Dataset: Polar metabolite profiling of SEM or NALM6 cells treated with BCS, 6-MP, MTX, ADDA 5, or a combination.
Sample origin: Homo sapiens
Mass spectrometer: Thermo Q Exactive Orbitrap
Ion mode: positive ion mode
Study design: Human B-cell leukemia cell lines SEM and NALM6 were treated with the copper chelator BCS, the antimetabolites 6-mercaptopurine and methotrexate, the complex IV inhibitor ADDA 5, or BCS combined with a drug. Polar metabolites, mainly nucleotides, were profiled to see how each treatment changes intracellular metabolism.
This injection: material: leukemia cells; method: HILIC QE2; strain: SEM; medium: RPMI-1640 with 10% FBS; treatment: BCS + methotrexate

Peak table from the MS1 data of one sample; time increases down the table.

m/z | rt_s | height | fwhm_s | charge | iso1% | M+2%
624.330 | 1123 | 2.6e5 | 22 | - | - | -
72.081 | 1123 | 2.5e5 | 35 | - | - | -
86.974 | 1123 | 1.7e5 | 16 | - | - | -
72.757 | 1123 | 1.5e5 | 15 | - | - | -
643.837 | 1124 | 1.2e6 | 20 | - | - | -
694.846 | 1124 | 1.1e6 | 23 | - | - | -
950.737 | 1124 | 1.1e6 | 20 | - | - | -
550.838 | 1124 | 9.8e5 | 20 | - | - | -
866.759 | 1124 | 8.4e5 | 26 | - | - | -
128.944 | 1124 | 8.1e5 | 16 | - | - | -
886.763 | 1124 | 7.9e5 | 20 | - | - | -
855.764 | 1124 | 7.9e5 | 20 | - | - | -
771.782 | 1124 | 7.7e5 | 17 | - | - | -
948.764 | 1124 | 6.9e5 | 19 | - | - | -
601.847 | 1124 | 6.7e5 | 22 | - | - | -
895.784 | 1124 | 6.3e5 | 20 | - | - | -
128.964 | 1124 | 5.7e5 | 19 | - | - | -
740.782 | 1124 | 5.7e5 | 19 | - | - | -
731.752 | 1124 | 5.1e5 | 13 | - | - | -
674.836 | 1124 | 4.6e5 | 19 | - | - | -
637.795 | 1124 | 4.5e5 | 22 | 1 | 65 | -
169.980 | 1124 | 4.4e5 | 33 | - | - | -
677.311 | 1124 | 3.8e5 | 30 | - | - | -
972.719 | 1124 | 3.8e5 | 19 | - | - | -
862.809 | 1124 | 3.5e5 | 26 | - | - | -
294.873 | 1124 | 3.3e5 | 30 | - | - | -
697.320 | 1124 | 3.3e5 | 20 | - | - | -
708.311 | 1124 | 3.3e5 | 13 | - | - | -
795.737 | 1124 | 3.1e5 | 17 | - | - | -
943.686 | 1124 | 3.0e5 | 19 | - | - | -
447.347 | 1124 | 3.0e5 | 20 | - | - | -
659.275 | 1124 | 2.9e5 | 9 | - | - | -
889.744 | 1124 | 2.9e5 | 20 | - | - | -
75.200 | 1124 | 2.8e5 | 16 | - | - | -
70.754 | 1124 | 2.7e5 | 19 | - | - | -
960.256 | 1124 | 2.4e5 | 10 | - | - | -
803.284 | 1124 | 2.4e5 | 10 | - | - | -
208.933 | 1124 | 2.1e5 | 26 | - | - | -
73.195 | 1124 | 2.0e5 | 23 | - | - | -
696.819 | 1126 | 1.1e6 | 22 | - | - | -
274.894 | 1126 | 1.1e6 | 30 | - | - | -
870.701 | 1126 | 1.0e6 | 20 | - | - | -
864.783 | 1126 | 1.0e6 | 22 | - | - | -
583.810 | 1126 | 9.5e5 | 20 | - | - | -
128.914 | 1126 | 8.3e5 | 19 | - | - | -
875.774 | 1126 | 8.0e5 | 20 | 1 | 31 | -
625.802 | 1126 | 7.1e5 | 17 | - | - | -
709.782 | 1126 | 6.3e5 | 14 | - | - | -
572.805 | 1126 | 5.8e5 | 28 | - | - | -
751.773 | 1126 | 5.7e5 | 19 | - | - | -
128.936 | 1126 | 5.2e5 | 20 | - | - | -
700.766 | 1126 | 4.3e5 | 19 | - | - | -
907.276 | 1126 | 4.2e5 | 14 | 2 | 112 | -
73.196 | 1126 | 4.1e5 | 20 | - | - | -
979.765 | 1126 | 4.0e5 | 19 | - | - | -
793.764 | 1126 | 3.8e5 | 25 | - | - | -
876.276 | 1126 | 3.4e5 | 6 | 2 | 72 | -
823.294 | 1126 | 2.8e5 | 23 | 2 | 133 | -
317.915 | 1126 | 2.5e5 | 25 | - | - | -
77.643 | 1126 | 2.4e5 | 13 | - | - | -
208.944 | 1126 | 2.3e5 | 28 | - | - | -
112.112 | 1126 | 1.8e5 | 12 | - | - | -
77.640 | 1126 | 1.7e5 | 22 | - | - | -
89.107 | 1126 | 1.4e5 | 23 | - | - | -
954.684 | 1127 | 1.2e6 | 19 | - | - | -
769.810 | 1127 | 8.9e5 | 20 | - | - | -
711.755 | 1127 | 8.6e5 | 19 | - | - | -
932.702 | 1127 | 7.5e5 | 23 | - | - | -
824.764 | 1127 | 4.7e5 | 26 | - | - | -
817.718 | 1127 | 4.5e5 | 23 | - | - | -
213.146 | 1127 | 4.1e5 | 23 | - | - | -
572.822 | 1127 | 3.8e5 | 20 | - | - | -
865.284 | 1127 | 3.6e5 | 22 | - | - | -
519.822 | 1127 | 3.5e5 | 12 | - | - | -
250.948 | 1127 | 2.9e5 | 20 | - | - | -
655.330 | 1127 | 2.6e5 | 16 | - | - | -
144.982 | 1127 | 2.3e5 | 40 | - | - | -
467.343 | 1127 | 2.1e5 | 15 | - | - | -
316.906 | 1127 | 1.9e5 | 14 | - | - | -
425.286 | 1127 | 1.7e5 | 23 | - | - | -
667.792 | 1129 | 9.2e5 | 22 | - | - | -
157.083 | 1129 | 7.2e5 | 29 | - | - | -
937.775 | 1129 | 6.9e5 | 17 | - | - | -
466.855 | 1129 | 5.3e5 | 13 | - | - | -
946.792 | 1129 | 4.7e5 | 23 | - | - | -
104.008 | 1129 | 3.1e5 | 22 | - | - | -
792.294 | 1129 | 2.9e5 | 10 | - | - | -
549.869 | 1129 | 2.7e5 | 20 | - | - | -
646.311 | 1129 | 2.6e5 | 20 | - | - | -
559.855 | 1129 | 2.6e5 | 25 | - | - | -
193.131 | 1129 | 2.3e5 | 26 | - | - | -
761.292 | 1129 | 2.3e5 | 16 | 2 | 136 | -
125.071 | 1129 | 1.9e5 | 31 | - | - | -
275.032 | 1129 | 1.6e5 | 30 | - | - | -
910.722 | 1130 | 6.5e5 | 20 | - | - | -
497.855 | 1130 | 5.8e5 | 28 | - | - | -
939.747 | 1130 | 3.8e5 | 23 | - | - | -
773.755 | 1130 | 3.3e5 | 9 | - | - | -
719.302 | 1130 | 2.8e5 | 20 | - | - | -
179.064 | 1130 | 2.5e5 | 72 | - | - | -
464.857 | 1130 | 2.2e5 | 26 | - | - | -
551.340 | 1130 | 2.1e5 | 12 | - | - | -
666.821 | 1130 | 2.0e5 | 10 | - | - | -
616.813 | 1130 | 1.8e5 | 13 | - | - | -
70.315 | 1130 | 1.4e5 | 13 | - | - | -
923.683 | 1131 | 2.4e5 | 13 | - | - | -
908.745 | 1131 | 2.0e5 | 12 | - | - | -
79.021 | 1131 | 1.7e5 | 72 | - | - | -
75.200 | 1131 | 1.7e5 | 10 | - | - | -
88.022 | 1131 | 1.7e5 | 72 | - | - | -
226.905 | 1133 | 2.5e5 | 36 | - | - | -
123.055 | 1133 | 1.8e5 | 72 | - | - | -
381.903 | 1133 | 1.4e5 | 9 | - | - | -
420.318 | 1133 | 1.3e5 | 6 | - | - | -
398.872 | 1133 | 1.0e5 | 16 | - | - | -
128.916 | 1134 | 4.5e5 | 10 | - | - | -
235.013 | 1134 | 1.6e5 | 12 | - | - | -
204.913 | 1134 | 1.4e5 | 12 | - | - | -
358.880 | 1136 | 2.0e5 | 15 | - | - | -
129.021 | 1136 | 9.9e4 | 10 | - | - | -
174.128 | 1137 | 2.5e5 | 71 | - | - | -
279.159 | 1137 | 2.2e5 | 74 | - | - | -
292.908 | 1139 | 2.2e5 | 15 | - | - | -
180.964 | 1139 | 2.0e5 | 24 | - | - | -
150.027 | 1139 | 1.7e5 | 78 | - | - | -
296.131 | 1139 | 1.5e5 | 60 | - | - | -
202.922 | 1139 | 1.3e5 | 15 | - | - | -
149.071 | 1139 | 1.3e5 | 62 | - | - | -
280.136 | 1139 | 1.2e5 | 22 | - | - | -
146.165 | 1142 | 1.0e6 | 189 | - | - | -
163.112 | 1142 | 1.9e5 | 69 | - | - | -
214.090 | 1142 | 1.5e5 | 61 | - | - | -
115.123 | 1142 | 1.5e5 | 62 | - | - | -
888.738 | 1142 | 1.3e5 | 6 | - | - | -
74.060 | 1142 | 1.3e5 | 10 | - | - | -
164.920 | 1143 | 1.7e5 | 23 | - | - | -
228.232 | 1143 | 1.1e5 | 59 | - | - | -
140.971 | 1145 | 1.8e5 | 16 | - | - | -
414.005 | 1145 | 1.7e5 | 62 | - | - | -
226.937 | 1145 | 1.4e5 | 16 | - | - | -
161.096 | 1145 | 1.0e5 | 64 | - | - | -
136.062 | 1146 | 2.0e5 | 65 | - | - | -
159.113 | 1147 | 1.8e5 | 69 | - | - | -
163.133 | 1149 | 1.9e5 | 71 | - | - | -
157.134 | 1149 | 1.4e5 | 62 | - | - | -
149.023 | 1150 | 1.2e6 | 113 | - | - | -
135.080 | 1150 | 5.0e5 | 77 | - | - | -
674.746 | 1150 | 2.5e5 | 7 | - | - | -
630.784 | 1150 | 1.8e5 | 10 | - | - | -
170.096 | 1150 | 1.6e5 | 72 | - | - | -
191.164 | 1150 | 1.5e5 | 72 | - | - | -
420.331 | 1150 | 1.4e5 | 56 | - | - | -
780.710 | 1150 | 1.2e5 | 7 | - | - | -
396.848 | 1152 | 1.2e6 | 12 | - | - | -
462.820 | 1152 | 8.9e5 | 12 | - | - | -
135.102 | 1152 | 8.9e5 | 853 | - | - | -
502.812 | 1152 | 5.7e5 | 9 | - | - | -
568.784 | 1152 | 5.1e5 | 10 | - | - | -
608.776 | 1152 | 2.6e5 | 9 | - | - | -
418.856 | 1152 | 2.4e5 | 12 | - | - | -
440.838 | 1152 | 2.0e5 | 11 | - | - | -
524.820 | 1152 | 1.8e5 | 9 | - | - | -
652.766 | 1152 | 1.5e5 | 9 | - | - | -
546.803 | 1152 | 1.5e5 | 9 | - | - | -
185.092 | 1152 | 1.4e5 | 67 | - | - | -
670.802 | 1152 | 1.3e5 | 11 | - | - | -
692.783 | 1152 | 1.2e5 | 10 | - | - | -
714.766 | 1152 | 1.1e5 | 9 | - | - | -
327.008 | 1152 | 1.1e5 | 58 | - | - | -
586.820 | 1152 | 1.1e5 | 9 | - | - | -
330.876 | 1152 | 1.0e5 | 14 | - | - | -
334.873 | 1153 | 2.5e5 | 12 | - | - | -
608.802 | 1153 | 1.8e5 | 9 | - | - | -
268.902 | 1153 | 1.4e5 | 12 | - | - | -
138.919 | 1153 | 1.3e5 | 47 | - | - | -
502.838 | 1153 | 1.2e5 | 12 | - | - | -
478.794 | 1155 | 4.8e5 | 11 | - | - | -
584.758 | 1155 | 3.1e5 | 9 | - | - | -
518.786 | 1155 | 2.9e5 | 9 | - | - | -
224.912 | 1155 | 2.5e5 | 11 | - | - | -
690.721 | 1155 | 1.5e5 | 6 | - | - | -
144.922 | 1155 | 1.4e5 | 20 | - | - | -
646.757 | 1155 | 1.2e5 | 6 | - | - | -
312.891 | 1155 | 1.1e5 | 14 | - | - | -
624.749 | 1155 | 1.1e5 | 9 | - | - | -
540.794 | 1155 | 1.0e5 | 8 | - | - | -
74.096 | 1157 | 1.2e6 | 90 | - | - | -
372.829 | 1157 | 1.1e6 | 11 | - | - | -
412.822 | 1157 | 7.7e5 | 9 | - | - | -
600.732 | 1157 | 2.1e5 | 8 | - | - | -
350.847 | 1157 | 1.7e5 | 12 | - | - | -
434.830 | 1157 | 1.7e5 | 9 | - | - | -
374.827 | 1157 | 1.4e5 | 11 | - | - | -
184.181 | 1157 | 1.3e5 | 67 | - | - | -
144.921 | 1157 | 1.3e5 | 6 | - | - | -
144.933 | 1157 | 1.2e5 | 17 | - | - | -
456.812 | 1157 | 1.2e5 | 9 | - | - | -
624.775 | 1157 | 1.1e5 | 9 | - | - | -
146.932 | 1157 | 1.0e5 | 17 | - | - | -
494.768 | 1158 | 4.2e5 | 9 | - | - | -
534.760 | 1158 | 2.2e5 | 9 | - | - | -
616.705 | 1158 | 1.6e5 | 9 | - | - | -
144.923 | 1158 | 1.4e5 | 8 | - | - | -
472.786 | 1158 | 1.3e5 | 9 | - | - | -
430.794 | 1158 | 1.2e5 | 9 | - | - | -
578.750 | 1158 | 1.1e5 | 8 | - | - | -
496.766 | 1158 | 1.0e5 | 8 | - | - | -
388.803 | 1160 | 8.1e5 | 11 | - | - | -
428.796 | 1160 | 5.3e5 | 9 | - | - | -
510.742 | 1160 | 3.6e5 | 11 | - | - | -
550.735 | 1160 | 1.5e5 | 11 | - | - | -
202.892 | 1160 | 1.4e5 | 21 | - | - | -
450.804 | 1160 | 1.1e5 | 11 | - | - | -
512.740 | 1160 | 1.0e5 | 9 | - | - | -
200.894 | 1161 | 1.0e6 | 17 | - | - | -
444.770 | 1161 | 3.8e5 | 12 | - | - | -
366.821 | 1161 | 1.7e5 | 14 | - | - | -
390.801 | 1161 | 1.6e5 | 12 | - | - | -
80.954 | 1161 | 1.5e5 | 21 | - | - | -
632.679 | 1161 | 1.4e5 | 11 | - | - | -
488.760 | 1161 | 1.3e5 | 12 | - | - | -
446.768 | 1161 | 1.3e5 | 11 | - | - | -
526.716 | 1163 | 3.2e5 | 12 | - | - | -
406.775 | 1163 | 1.7e5 | 15 | - | - | -
566.707 | 1163 | 1.2e5 | 12 | - | - | -
648.653 | 1163 | 1.1e5 | 12 | - | - | -
160.907 | 1163 | 1.1e5 | 24 | - | - | -
404.777 | 1164 | 5.6e5 | 17 | - | - | -
466.778 | 1164 | 1.3e5 | 17 | - | - | -
504.734 | 1164 | 1.3e5 | 27 | - | - | -
528.778 | 1164 | 1.0e5 | 18 | - | - | -
460.744 | 1166 | 3.2e5 | 40 | - | - | -
382.795 | 1166 | 2.4e5 | 35 | - | - | -
160.895 | 1166 | 1.5e5 | 23 | - | - | -
332.162 | 1166 | 1.5e5 | 43 | - | - | -
338.805 | 1167 | 1.0e6 | 38 | 1 | 3 | 27
216.868 | 1167 | 8.6e5 | 24 | - | - | -
420.751 | 1167 | 5.2e5 | 34 | - | - | -
542.690 | 1167 | 2.4e5 | 38 | - | - | -
260.857 | 1167 | 1.9e5 | 27 | - | - | -
462.742 | 1167 | 1.2e5 | 40 | - | - | -
666.689 | 1167 | 1.1e5 | 18 | - | - | -
644.707 | 1167 | 1.0e5 | 32 | - | - | -
429.239 | 1167 | 1.0e5 | 35 | 1 | 26 | -
422.749 | 1169 | 1.8e5 | 34 | - | - | -
544.753 | 1169 | 1.5e5 | 32 | - | - | -
306.263 | 1169 | 1.4e5 | 65 | - | - | -
164.898 | 1169 | 1.2e5 | 21 | - | - | -
544.688 | 1169 | 1.1e5 | 35 | - | - | -
356.778 | 1170 | 2.9e5 | 31 | - | - | -
218.866 | 1170 | 1.7e5 | 27 | - | - | -
482.752 | 1170 | 1.5e5 | 35 | - | - | -
180.871 | 1172 | 2.6e5 | 23 | - | - | -
476.718 | 1172 | 2.3e5 | 34 | - | - | -
558.663 | 1172 | 2.0e5 | 29 | - | - | -
520.709 | 1172 | 1.5e5 | 31 | - | - | -
498.726 | 1172 | 1.5e5 | 26 | - | - | -
582.707 | 1172 | 1.2e5 | 31 | - | - | -
460.769 | 1172 | 1.1e5 | 29 | - | - | -
560.661 | 1172 | 1.0e5 | 29 | - | - | -
354.779 | 1173 | 8.9e5 | 29 | - | - | -
96.928 | 1173 | 7.5e5 | 26 | - | - | -
232.842 | 1173 | 3.0e5 | 21 | - | - | -
276.831 | 1173 | 2.0e5 | 21 | - | - | -
176.867 | 1173 | 1.3e5 | 20 | - | - | -
478.716 | 1173 | 1.1e5 | 31 | - | - | -
782.618 | 1173 | 1.1e5 | 26 | - | - | -
314.787 | 1175 | 8.6e5 | 21 | - | - | -
436.725 | 1175 | 3.8e5 | 28 | - | - | -
316.785 | 1175 | 3.3e5 | 20 | - | - | -
398.769 | 1175 | 1.9e5 | 29 | - | - | -
176.872 | 1175 | 1.8e5 | 20 | - | - | -
438.723 | 1175 | 1.6e5 | 28 | - | - | -
372.752 | 1175 | 1.5e5 | 20 | - | - | -
376.787 | 1175 | 1.2e5 | 20 | - | - | -
370.753 | 1176 | 3.7e5 | 20 | - | - | -
492.692 | 1176 | 1.5e5 | 20 | - | - | -
414.743 | 1176 | 1.4e5 | 20 | - | - | -
560.726 | 1176 | 1.4e5 | 29 | - | - | -
574.637 | 1176 | 1.3e5 | 20 | - | - | -
536.682 | 1176 | 1.2e5 | 24 | - | - | -
682.662 | 1176 | 1.2e5 | 21 | 1 | 46 | 59
622.725 | 1176 | 1.0e5 | 21 | - | - | -
660.681 | 1178 | 1.0e5 | 24 | - | - | -
598.681 | 1178 | 1.0e5 | 20 | - | - | -
250.051 | 1179 | 2.0e5 | 47 | - | - | -
203.223 | 1179 | 1.1e5 | 67 | - | - | -
452.699 | 1182 | 1.2e5 | 21 | - | - | -
250.891 | 1185 | 5.3e5 | 6 | - | - | -
184.920 | 1185 | 3.5e5 | 6 | - | - | -
290.884 | 1185 | 3.3e5 | 8 | - | - | -
277.199 | 1190 | 1.3e5 | 62 | - | - | -
128.954 | 1195 | 1.2e6 | 8 | - | - | -
290.884 | 1195 | 3.0e5 | 8 | - | - | -
510.742 | 1195 | 1.9e5 | 9 | - | - | -
234.918 | 1195 | 1.4e5 | 6 | - | - | -
274.910 | 1195 | 1.0e5 | 5 | - | - | -
276.195 | 1196 | 6.0e5 | 69 | - | - | -
123.040 | 1196 | 2.9e5 | 53 | 1 | 12 | -
228.196 | 1196 | 1.3e5 | 59 | - | - | -
226.180 | 1198 | 2.5e5 | 68 | - | - | -
